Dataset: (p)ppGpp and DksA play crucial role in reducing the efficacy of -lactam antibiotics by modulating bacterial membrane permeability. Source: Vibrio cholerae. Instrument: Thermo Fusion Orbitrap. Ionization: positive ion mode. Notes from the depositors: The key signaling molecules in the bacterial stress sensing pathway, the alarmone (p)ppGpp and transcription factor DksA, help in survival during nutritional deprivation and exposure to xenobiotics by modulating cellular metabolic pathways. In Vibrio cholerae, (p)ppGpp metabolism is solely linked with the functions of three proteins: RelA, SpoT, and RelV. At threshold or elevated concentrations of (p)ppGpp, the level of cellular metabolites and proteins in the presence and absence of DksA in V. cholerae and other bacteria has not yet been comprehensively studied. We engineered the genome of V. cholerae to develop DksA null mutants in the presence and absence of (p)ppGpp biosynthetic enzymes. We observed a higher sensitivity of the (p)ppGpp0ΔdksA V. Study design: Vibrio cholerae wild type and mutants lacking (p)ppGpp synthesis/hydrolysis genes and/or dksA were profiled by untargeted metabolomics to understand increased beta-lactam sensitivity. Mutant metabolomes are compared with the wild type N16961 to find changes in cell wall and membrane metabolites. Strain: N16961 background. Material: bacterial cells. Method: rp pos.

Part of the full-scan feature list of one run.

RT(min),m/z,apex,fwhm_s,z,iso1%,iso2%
6.72,189.112,4.5e3,14,-,-,-
6.75,185.078,1.1e4,18,-,-,-
6.75,183.102,1.1e4,51,-,-,-
6.75,165.052,8.5e3,30,-,-,-
6.75,302.207,6.5e3,12,-,-,-
6.75,129.066,4.1e3,11,-,-,-
6.75,163.018,4.1e3,16,-,-,-
6.78,328.223,3.0e4,7,-,-,-
6.78,364.187,1.3e4,7,-,-,-
6.78,118.069,1.1e4,236,-,-,-
6.78,86.060,9.0e3,348,-,-,-
6.78,229.180,7.8e3,220,-,-,-
6.78,116.107,7.7e3,289,-,-,-
6.78,129.055,6.4e3,27,-,-,-
6.78,95.061,6.1e3,28,-,-,-
6.78,594.159,5.6e3,21,-,-,-
6.78,241.954,5.3e3,28,-,-,-
6.78,179.106,4.8e3,14,-,-,-
6.78,103.006,4.2e3,21,-,-,-
6.81,151.075,7.8e3,46,-,-,-
6.81,142.035,4.1e3,16,-,-,-
6.81,206.067,3.9e3,11,-,-,-
6.84,125.060,1.8e4,202,-,-,-
6.84,171.099,1.7e4,14,-,-,-
6.87,241.205,7.3e3,133,-,-,-
6.87,469.099,6.2e3,28,-,-,-
6.87,191.143,4.9e3,21,-,-,-
6.90,346.197,3.5e4,9,-,-,-
6.90,209.078,5.6e3,16,-,-,-
6.90,117.102,5.5e3,73,-,-,-
6.90,332.280,5.1e3,27,-,-,-
6.90,216.129,5.0e3,37,-,-,-
6.90,172.977,4.7e3,18,-,-,-
6.93,148.976,3.0e4,23,-,-,-
6.93,528.303,2.5e4,7,-,-,-
6.93,165.091,1.3e4,18,-,-,-
6.93,173.081,8.4e3,18,-,-,-
6.93,234.946,5.3e3,32,-,-,-
6.96,393.209,4.1e4,7,-,-,-
6.96,328.223,2.4e4,9,-,-,-
6.96,495.245,1.3e4,11,-,-,-
6.96,221.190,1.2e4,521,-,-,-
6.96,195.063,8.3e3,32,-,-,-
6.96,155.070,7.1e3,73,-,-,-
6.99,371.228,2.7e4,7,-,-,-
6.99,135.044,2.0e4,18,-,-,-
6.99,518.281,1.8e4,12,-,-,-
6.99,256.235,1.0e4,188,-,-,-
6.99,488.272,9.9e3,12,-,-,-
6.99,360.195,9.6e3,16,-,-,-
6.99,157.026,8.6e3,11,-,-,-
6.99,597.678,5.2e3,27,-,-,-
6.99,161.096,5.1e3,21,-,-,-
7.02,125.133,5.4e3,41,-,-,-
7.02,257.136,5.3e3,27,-,-,-
7.02,122.930,5.1e3,41,-,-,-
7.02,153.007,4.8e3,30,-,-,-
7.02,118.094,4.3e3,9,-,-,-
7.05,245.186,4.0e4,7,-,-,-
7.05,165.091,1.3e4,14,-,-,-
7.05,81.017,5.6e3,25,-,-,-
7.05,273.206,4.3e3,16,-,-,-
7.08,164.980,7.3e3,73,-,-,-
7.08,227.164,6.2e3,99,-,-,-
7.08,165.164,5.5e3,23,-,-,-
7.08,306.243,5.1e3,46,-,-,-
7.11,501.253,2.3e4,5,-,-,-
7.11,209.115,1.7e4,14,-,-,-
7.11,167.068,8.7e3,76,-,-,-
7.11,393.298,5.9e3,32,-,-,-
7.14,340.260,3.0e4,5,-,-,-
7.14,362.242,2.4e4,7,-,-,-
7.14,342.239,9.5e3,9,-,-,-
7.14,145.086,6.7e3,50,-,-,-
7.14,194.147,4.8e3,37,-,-,-
7.17,171.102,1.5e4,32,-,-,-
7.17,91.039,1.1e4,185,-,-,-
7.17,146.081,7.7e3,215,-,-,-
7.17,417.235,7.0e3,11,-,-,-
7.17,127.039,6.7e3,9,-,-,-
7.17,129.066,5.5e3,18,-,-,-
7.17,225.147,4.8e3,21,-,-,-
7.17,265.216,4.3e3,20,-,-,-
7.20,127.075,3.8e4,50,-,-,-
7.20,169.122,1.9e4,420,-,-,-
7.20,413.276,7.6e3,16,-,-,-
7.20,141.066,6.2e3,117,-,-,-
7.20,160.097,5.8e3,59,-,-,-
7.20,171.063,5.4e3,48,-,-,-
7.20,594.158,4.1e3,12,-,-,-
7.20,332.280,3.9e3,11,-,-,-
7.23,144.102,5.5e3,14,-,-,-
7.23,257.211,4.6e3,18,-,-,-
7.23,198.037,4.3e3,25,-,-,-
7.26,437.236,4.0e4,7,-,-,-
7.26,415.254,3.0e4,7,-,-,-
7.26,235.094,1.6e4,9,-,-,-
7.26,128.107,7.8e3,200,-,-,-
7.26,241.205,7.4e3,21,-,-,-
7.26,129.054,7.3e3,11,-,-,-
7.26,208.178,6.4e3,204,-,-,-
7.26,77.060,6.2e3,34,-,-,-
7.26,190.086,5.7e3,18,-,-,-
7.26,270.251,5.2e3,32,-,-,-
7.26,217.032,4.0e3,16,-,-,-
7.29,279.170,4.4e4,7,-,-,-
7.29,213.112,7.5e3,18,-,-,-
7.29,201.112,6.0e3,57,-,-,-
7.29,162.974,5.6e3,30,-,-,-
7.29,122.930,4.8e3,20,-,-,-
7.29,223.131,4.7e3,25,-,-,-
7.29,143.082,4.5e3,18,-,-,-
7.32,380.182,3.3e4,7,-,-,-
7.32,141.091,1.9e4,14,-,-,-
7.32,244.095,1.6e4,21,-,-,-
7.32,145.050,6.0e3,32,-,-,-
7.32,172.979,5.2e3,27,-,-,-
7.32,177.993,4.7e3,12,-,-,-
7.34,197.190,6.4e3,12,-,-,-
7.34,253.253,5.8e3,50,-,-,-
7.34,164.136,5.4e3,44,-,-,-
7.34,199.097,5.1e3,43,-,-,-
7.34,133.960,4.7e3,34,-,-,-
7.37,148.976,2.6e4,14,-,-,-
7.37,129.091,2.4e4,443,-,-,-
7.37,215.143,8.3e3,18,-,-,-
7.37,271.169,7.4e3,14,-,-,-
7.37,299.126,7.2e3,50,-,-,-
7.37,203.107,6.4e3,73,-,-,-
7.37,143.997,6.2e3,117,-,-,-
7.37,151.075,5.6e3,39,-,-,-
7.37,280.097,5.1e3,21,-,-,-
7.37,129.054,5.1e3,11,-,-,-
7.37,139.050,4.7e3,48,-,-,-
7.40,213.073,1.9e4,18,-,-,-
7.40,486.292,1.9e4,7,-,-,-
7.40,141.091,1.7e4,14,-,-,-
7.40,127.039,6.1e3,39,-,-,-
7.40,151.148,5.5e3,18,-,-,-
7.43,431.250,1.1e4,12,-,-,-
7.43,359.229,1.1e4,20,-,-,-
7.43,333.300,1.0e4,193,-,-,-
7.43,394.347,6.9e3,151,-,-,-
7.43,195.123,6.6e3,41,-,-,-
7.43,469.099,5.6e3,32,-,-,-
7.43,215.066,5.6e3,23,-,-,-
7.46,714.858,4.3e4,5,-,-,-
7.46,513.319,2.1e4,5,3,76,-
7.46,334.726,1.9e4,11,-,-,-
7.46,120.981,1.5e4,220,-,-,-
7.46,173.081,9.9e3,35,-,-,-
7.46,196.206,9.4e3,7,-,-,-
7.46,279.120,8.6e3,27,-,-,-
7.46,247.094,7.3e3,9,-,-,-
7.46,149.096,6.7e3,44,-,-,-
7.46,159.982,5.5e3,28,-,-,-
7.46,152.017,5.2e3,37,-,-,-
7.46,428.382,5.2e3,32,-,-,-
7.46,163.074,4.7e3,23,-,-,-
7.46,179.105,4.6e3,23,-,-,-
7.49,217.047,1.7e4,12,-,-,-
7.49,182.081,1.5e4,7,-,-,-
7.49,265.105,8.5e3,9,-,-,-
7.49,307.113,5.6e3,50,-,-,-
7.49,103.006,4.8e3,14,-,-,-
7.52,195.065,1.0e4,7,-,-,-
7.52,479.143,7.6e3,101,-,-,-
7.52,136.076,6.4e3,71,-,-,-
7.52,241.205,6.4e3,7,-,-,-
7.52,218.183,5.2e3,34,-,-,-
7.55,443.912,2.2e4,5,-,-,-
7.55,445.266,1.9e4,11,-,-,-
7.55,191.068,1.1e4,16,-,-,-
7.55,151.975,6.1e3,48,-,-,-
7.55,115.037,5.0e3,7,-,-,-
7.58,373.245,3.8e4,7,-,-,-
7.58,169.086,1.3e4,14,-,-,-
7.58,104.071,5.4e3,41,-,-,-
7.61,425.276,1.5e4,7,-,-,-
7.61,257.137,8.2e3,21,-,-,-
7.61,401.276,6.4e3,7,-,-,-
7.64,503.306,3.1e4,5,-,-,-
7.64,153.091,2.4e4,71,-,-,-
7.64,175.073,1.0e4,7,-,-,-
7.64,116.017,5.8e3,201,-,-,-
7.64,393.298,5.6e3,25,-,-,-
7.64,181.071,4.9e3,28,-,-,-
7.64,129.066,4.6e3,23,-,-,-
7.67,284.056,3.6e4,7,-,-,-
7.67,477.146,3.0e4,277,-,-,-
7.67,231.170,2.7e4,7,-,-,-
7.67,205.012,1.1e4,106,-,-,-
7.67,212.053,7.5e3,98,-,-,-
7.67,129.055,6.5e3,64,-,-,-
7.67,359.211,6.3e3,25,-,-,-
7.67,102.009,5.6e3,14,-,-,-
7.67,251.201,5.3e3,11,-,-,-
7.67,112.076,4.8e3,23,-,-,-
7.70,167.107,2.4e4,85,-,-,-
7.70,142.949,5.0e3,14,-,-,-
7.70,150.016,4.8e3,37,-,-,-
7.70,175.112,4.2e3,21,-,-,-
7.73,344.254,4.4e4,7,-,-,-
7.73,181.002,7.1e3,224,-,-,-
7.73,151.075,7.1e3,25,-,-,-
7.73,156.146,5.9e3,16,-,-,-
7.73,197.190,5.9e3,9,-,-,-
7.73,187.071,4.8e3,18,-,-,-
7.76,183.063,4.3e4,9,-,-,-
7.76,197.078,3.4e4,9,-,-,-
7.76,614.814,2.3e4,7,-,-,-
7.76,519.139,1.8e4,250,-,-,-
7.76,185.081,1.2e4,11,-,-,-
7.76,203.128,9.5e3,50,-,-,-
7.76,175.096,7.4e3,11,-,-,-
7.76,227.164,6.7e3,44,-,-,-
7.76,238.079,6.0e3,30,-,-,-
7.76,158.081,5.7e3,55,-,-,-
7.79,569.314,2.8e4,5,-,-,-
7.79,394.197,2.5e4,9,-,-,-
7.79,547.333,2.4e4,5,-,-,-
7.79,427.292,1.3e4,11,-,-,-
7.79,171.102,1.2e4,30,-,-,-
7.82,374.229,2.6e4,11,-,-,-
7.82,194.139,9.3e3,7,-,-,-
7.82,153.007,5.8e3,34,-,-,-
7.82,273.206,5.3e3,41,-,-,-
7.82,195.123,5.1e3,27,-,-,-
7.82,145.050,4.1e3,21,-,-,-
7.85,177.112,4.0e4,11,-,-,-
7.85,131.107,1.8e4,11,-,-,-
7.85,185.081,1.1e4,7,-,-,-
7.88,218.028,1.1e4,12,-,-,-
7.88,122.009,1.0e4,16,-,-,-
7.88,151.148,5.4e3,23,-,-,-
7.88,271.263,4.7e3,14,-,-,-
7.91,193.084,2.7e4,9,-,-,-
7.91,376.223,1.1e4,11,-,-,-
7.91,433.245,7.2e3,7,-,-,-
7.91,165.127,6.2e3,50,-,-,-
7.91,137.030,5.7e3,32,-,-,-
7.91,158.963,5.7e3,25,-,-,-
7.91,306.243,5.3e3,9,-,-,-
7.91,213.112,5.1e3,18,-,-,-
7.91,220.178,4.1e3,11,-,-,-
7.94,205.047,1.9e4,7,-,-,-
7.94,185.117,1.6e4,46,-,-,-
7.94,195.063,1.5e4,11,-,-,-
7.94,137.060,9.1e3,89,-,-,-
7.94,243.196,5.3e3,20,-,-,-
7.97,247.094,2.6e4,7,-,-,-
7.97,207.099,2.2e4,7,-,-,-
7.97,558.802,1.9e4,5,-,-,-
7.97,471.282,1.6e4,11,-,-,-
7.97,181.084,1.2e4,55,-,-,-
7.97,179.107,9.7e3,18,-,-,-
7.97,198.037,6.0e3,60,-,-,-
7.97,250.201,5.5e3,138,-,-,-
7.97,387.090,5.0e3,9,-,-,-
8.00,271.118,1.6e4,7,-,-,-
8.00,225.112,1.6e4,9,-,-,-
8.00,293.100,1.5e4,12,-,-,-
8.00,657.367,1.5e4,7,-,-,-
8.00,439.292,9.5e3,9,-,-,-
8.00,187.071,5.4e3,9,-,-,-
8.00,289.105,4.9e3,14,-,-,-
8.00,176.984,4.7e3,34,-,-,-
8.02,141.091,3.3e4,28,-,-,-
8.02,225.182,1.1e4,282,-,-,-
8.02,253.107,9.2e3,11,-,-,-
8.05,347.204,4.0e4,11,-,-,-
8.05,325.222,2.2e4,7,-,-,-
8.05,358.270,1.7e4,11,-,-,-
8.05,317.244,8.4e3,14,-,-,-
8.05,256.079,8.1e3,206,-,-,-
8.05,221.078,7.1e3,12,-,-,-
8.05,163.073,6.7e3,20,-,-,-
8.05,153.007,5.2e3,39,-,-,-
8.05,313.199,5.0e3,25,-,-,-
8.08,113.019,9.5e3,117,-,-,-
8.08,153.052,4.7e3,14,-,-,-
8.08,235.190,4.6e3,21,-,-,-
8.08,405.125,4.0e3,12,-,-,-
8.11,149.096,3.3e4,9,-,-,-
8.11,165.076,2.8e4,7,-,-,-
8.11,135.081,2.1e4,11,-,-,-
8.11,337.105,1.8e4,7,-,-,-
8.11,153.055,1.6e4,9,-,-,-
8.11,383.101,1.4e4,7,-,-,-
8.11,181.050,5.9e3,11,-,-,-
8.11,341.266,5.8e3,32,-,-,-
8.11,117.102,5.6e3,41,-,-,-
8.11,192.008,4.5e3,14,-,-,-
8.14,302.145,7.5e3,78,-,-,-
8.14,223.097,5.4e3,50,-,-,-
8.17,441.307,2.7e4,7,-,-,-
8.17,144.981,4.9e3,11,-,-,-
8.20,115.095,3.9e4,388,-,-,-
8.20,241.204,2.4e4,9,-,-,-
8.20,183.102,2.0e4,32,-,-,-
8.20,164.105,1.8e4,14,-,-,-
8.20,205.084,1.7e4,12,-,-,-
8.20,244.227,1.7e4,18,-,-,-
8.20,150.016,6.1e3,37,-,-,-
8.20,229.142,5.3e3,14,-,-,-
8.23,251.185,3.7e4,287,-,-,-
8.23,273.167,2.2e4,12,-,-,-
8.23,372.106,8.6e3,27,-,-,-
8.23,295.165,8.2e3,11,-,-,-
8.26,247.085,3.7e4,5,-,-,-
8.26,180.159,2.8e4,7,-,-,-
8.26,229.051,2.4e4,9,-,-,-
8.26,205.047,2.0e4,11,-,-,-
8.26,273.073,1.7e4,7,-,-,-
8.26,207.069,1.2e4,7,-,-,-
8.26,177.007,9.2e3,223,-,-,-
8.26,136.105,6.6e3,55,-,-,-
8.26,134.038,6.6e3,119,-,-,-
8.26,251.201,5.6e3,16,-,-,-
8.29,191.104,2.7e4,11,-,-,-
8.29,169.086,1.2e4,94,-,-,-
8.29,221.117,8.8e3,34,-,-,-
8.29,151.975,6.7e3,41,-,-,-
8.32,189.089,1.3e4,16,-,-,-
8.32,475.292,9.3e3,12,-,-,-
8.32,201.112,8.8e3,41,-,-,-
8.32,250.103,5.8e3,23,-,-,-
8.32,79.054,4.9e3,21,-,-,-
8.35,217.143,3.3e4,9,-,-,-
8.35,189.112,2.2e4,7,-,-,-
8.35,203.128,1.9e4,12,-,-,-
8.35,107.086,1.4e4,66,-,-,-
8.35,171.101,1.4e4,16,-,-,-
8.35,163.061,1.1e4,28,-,-,-
8.35,181.071,8.9e3,37,-,-,-
8.35,81.053,6.9e3,48,-,-,-
8.35,197.190,6.4e3,44,-,-,-
8.38,171.149,4.1e4,18,-,-,-
8.38,136.022,2.3e4,67,-,-,-
8.38,209.117,1.7e4,27,-,-,-
8.38,195.102,7.1e3,78,-,-,-
8.38,143.997,6.3e3,16,-,-,-
8.38,253.253,5.7e3,53,-,-,-
8.38,331.284,5.1e3,21,-,-,-
8.41,227.125,3.6e4,7,-,-,-
8.41,195.099,2.6e4,34,-,-,-
8.41,151.075,9.0e3,20,-,-,-
8.41,249.110,8.4e3,20,-,-,-
8.41,225.112,7.8e3,32,-,-,-
8.41,223.097,6.3e3,16,-,-,-
8.41,139.050,5.8e3,27,-,-,-
8.41,167.023,5.6e3,30,-,-,-
8.44,237.111,5.7e3,48,-,-,-
8.44,225.147,5.2e3,12,-,-,-
8.44,520.139,5.0e3,18,-,-,-
8.44,71.049,5.0e3,28,-,-,-
8.44,255.172,4.9e3,16,-,-,-
8.47,180.051,3.0e4,48,-,-,-
8.47,306.264,2.1e4,14,-,-,-
8.47,229.141,1.8e4,11,-,-,-
8.47,191.972,1.5e4,142,-,-,-
8.47,166.036,1.1e4,32,-,-,-
8.47,116.053,7.1e3,23,-,-,-
8.50,173.985,1.2e4,73,-,-,-
8.50,171.102,1.0e4,18,-,-,-
8.50,265.253,5.4e3,21,-,-,-
8.53,107.967,2.0e4,179,-,-,-
8.53,202.033,1.9e4,21,-,-,-
8.53,205.086,1.9e4,46,-,-,-
8.53,185.081,1.3e4,11,-,-,-
8.53,199.133,1.0e4,30,-,-,-
8.53,318.144,8.3e3,50,-,-,-
8.53,227.127,7.4e3,14,-,-,-
8.53,275.125,7.1e3,9,-,-,-
8.53,265.105,5.1e3,11,-,-,-
8.56,141.959,3.9e4,104,-,-,-
8.56,405.246,2.2e4,9,-,-,-
8.56,249.149,1.3e4,12,-,-,-
8.56,317.136,1.3e4,9,-,-,-
8.56,383.264,1.2e4,7,-,-,-
8.59,80.948,2.0e4,168,-,-,-
8.59,251.125,1.8e4,14,-,-,-
8.59,235.096,1.5e4,16,-,-,-
8.59,257.079,1.4e4,9,-,-,-
8.59,307.116,1.1e4,12,-,-,-
8.59,291.120,8.1e3,16,-,-,-
8.59,225.148,7.1e3,18,-,-,-
8.59,237.146,6.1e3,14,-,-,-
8.62,175.075,2.3e4,5,-,-,-
8.62,104.963,2.2e4,126,-,-,-
8.62,303.120,2.2e4,7,-,-,-
8.62,130.963,2.2e4,133,-,-,-
8.65,123.003,1.2e4,152,-,-,-
8.65,207.137,1.1e4,16,-,-,-
8.65,217.083,9.2e3,9,-,-,-
8.65,122.930,8.8e3,105,-,-,-
8.65,133.959,8.4e3,122,-,-,-
8.65,174.128,8.2e3,177,-,-,-
8.65,250.201,5.8e3,27,-,-,-
8.65,155.070,5.7e3,28,-,-,-
